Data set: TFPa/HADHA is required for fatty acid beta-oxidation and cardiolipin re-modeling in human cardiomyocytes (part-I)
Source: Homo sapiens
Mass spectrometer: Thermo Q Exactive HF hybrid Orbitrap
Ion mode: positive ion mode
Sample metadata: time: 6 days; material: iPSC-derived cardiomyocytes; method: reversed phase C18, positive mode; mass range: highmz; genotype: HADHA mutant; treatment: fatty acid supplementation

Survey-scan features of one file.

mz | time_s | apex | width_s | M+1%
1571.1247 | 382 | 1.1e5 | 5 | -
1664.2014 | 382 | 1.0e5 | 4 | -
1956.4231 | 382 | 6.9e4 | 3 | 108
1541.1621 | 382 | 6.6e4 | 4 | 116
1997.4170 | 382 | 6.6e4 | 4 | 95
1980.9193 | 382 | 6.1e4 | 4 | 103
1973.9214 | 382 | 6.0e4 | 4 | 119
1982.4214 | 382 | 5.4e4 | 3 | 97
1581.6463 | 382 | 5.0e4 | 4 | 91
1573.6480 | 382 | 5.0e4 | 3 | -
1555.2125 | 382 | 4.2e4 | 4 | -
1615.6236 | 382 | 4.1e4 | 4 | 69
1914.3746 | 382 | 4.0e4 | 3 | 112
1905.3995 | 382 | 3.9e4 | 3 | 64
1615.1019 | 382 | 3.9e4 | 6 | -
1572.6192 | 382 | 3.6e4 | 4 | -
1539.6359 | 382 | 3.4e4 | 3 | -
1620.2314 | 382 | 3.8e5 | 2 | 96
1502.1936 | 382 | 2.9e5 | 2 | 95
1638.1831 | 382 | 1.2e5 | 4 | 94
1500.1394 | 382 | 9.2e4 | 3 | 79
1680.2905 | 382 | 7.4e4 | 2 | 113
1941.4222 | 382 | 6.3e4 | 3 | 118
1992.4221 | 382 | 5.0e4 | 3 | -
1591.0986 | 382 | 4.9e4 | 4 | -
1551.6401 | 382 | 4.6e4 | 3 | 139
1594.2126 | 383 | 3.9e5 | 3 | 99
1616.2015 | 383 | 3.1e5 | 3 | 110
1556.6415 | 383 | 1.1e5 | 3 | 87
1568.6358 | 383 | 8.1e4 | 3 | 86
1956.9227 | 383 | 7.1e4 | 4 | 113
1597.6595 | 383 | 6.1e4 | 4 | 64
1522.1271 | 383 | 5.3e4 | 5 | -
1608.1706 | 383 | 4.9e4 | 3 | 100
1994.4132 | 383 | 4.2e4 | 3 | 85
1578.1152 | 383 | 4.0e5 | 4 | 101
1600.0943 | 383 | 2.4e5 | 5 | 96
1554.1008 | 383 | 1.8e5 | 3 | -
1567.1244 | 383 | 8.7e4 | 3 | 80
1578.6282 | 383 | 7.8e4 | 4 | 80
1888.3594 | 383 | 7.1e4 | 3 | 106
1595.1049 | 383 | 6.9e4 | 6 | -
1978.4056 | 383 | 6.7e4 | 3 | -
1589.6243 | 383 | 6.1e4 | 4 | 81
1981.4151 | 383 | 5.9e4 | 3 | -
1574.6296 | 383 | 5.9e4 | 4 | -
1345.1505 | 383 | 5.7e4 | 3 | 73
1666.2114 | 383 | 5.5e4 | 3 | -
1971.9315 | 383 | 5.5e4 | 4 | -
1543.1179 | 383 | 5.4e4 | 2 | 168
1950.4280 | 383 | 4.8e4 | 3 | 119
1990.9088 | 383 | 4.8e4 | 4 | 122
1994.9253 | 383 | 4.4e4 | 4 | -
1539.1528 | 383 | 4.3e4 | 2 | -
1910.3262 | 383 | 4.3e4 | 3 | 135
1561.6243 | 383 | 4.2e4 | 3 | -
1602.6087 | 383 | 4.1e4 | 3 | 209
1938.4017 | 383 | 4.0e4 | 2 | 108
1933.2944 | 383 | 4.0e4 | 4 | -
1530.6271 | 383 | 3.9e4 | 3 | -
1540.6497 | 383 | 3.7e4 | 3 | -
1916.3820 | 383 | 3.6e4 | 3 | -
1584.6463 | 383 | 3.5e4 | 4 | 119
1514.1560 | 383 | 3.5e4 | 4 | -
1373.8641 | 383 | 3.4e4 | 3 | 70
1554.6268 | 383 | 9.4e4 | 3 | 137
1577.0913 | 383 | 7.4e4 | 3 | -
1228.0152 | 383 | 5.4e4 | 4 | 80
1936.9310 | 383 | 3.6e4 | 4 | 121
1552.0924 | 384 | 2.6e5 | 4 | 107
1567.6328 | 384 | 1.0e5 | 3 | -
1319.1352 | 384 | 8.9e4 | 3 | 87
1590.0928 | 384 | 5.1e4 | 3 | -
1541.6190 | 384 | 5.0e4 | 2 | 76
1962.4064 | 384 | 4.7e4 | 3 | 133
1921.4241 | 384 | 4.0e4 | 2 | -
1995.8908 | 384 | 3.9e4 | 2 | 114
1566.1158 | 384 | 9.3e4 | 3 | -
1573.6191 | 384 | 3.5e4 | 1 | -
1574.0812 | 384 | 1.8e5 | 4 | 102
1588.0907 | 384 | 4.5e4 | 3 | -
1632.0357 | 384 | 4.2e4 | 3 | -
1616.0905 | 384 | 3.9e4 | 2 | -
1658.0578 | 384 | 4.8e4 | 5 | 118
1362.8687 | 385 | 1.6e5 | 4 | 44
1339.8833 | 385 | 3.6e4 | 5 | 74
1335.8518 | 385 | 1.0e5 | 4 | 73
1660.0641 | 385 | 4.9e4 | 6 | 69
1206.0729 | 385 | 3.4e4 | 3 | 112
1633.0411 | 385 | 4.1e4 | 4 | 79
1503.0834 | 386 | 3.8e4 | 2 | -
1524.0620 | 386 | 4.5e4 | 2 | 93
1459.1298 | 387 | 5.8e4 | 5 | -
1481.1106 | 387 | 5.2e4 | 5 | -
1498.1223 | 387 | 3.8e4 | 3 | -
1542.0849 | 388 | 4.7e4 | 3 | -
1499.1290 | 388 | 3.3e4 | 3 | -
1568.1014 | 388 | 7.3e4 | 3 | -
1408.1147 | 388 | 6.5e4 | 3 | -
1430.0965 | 388 | 6.1e4 | 3 | 92
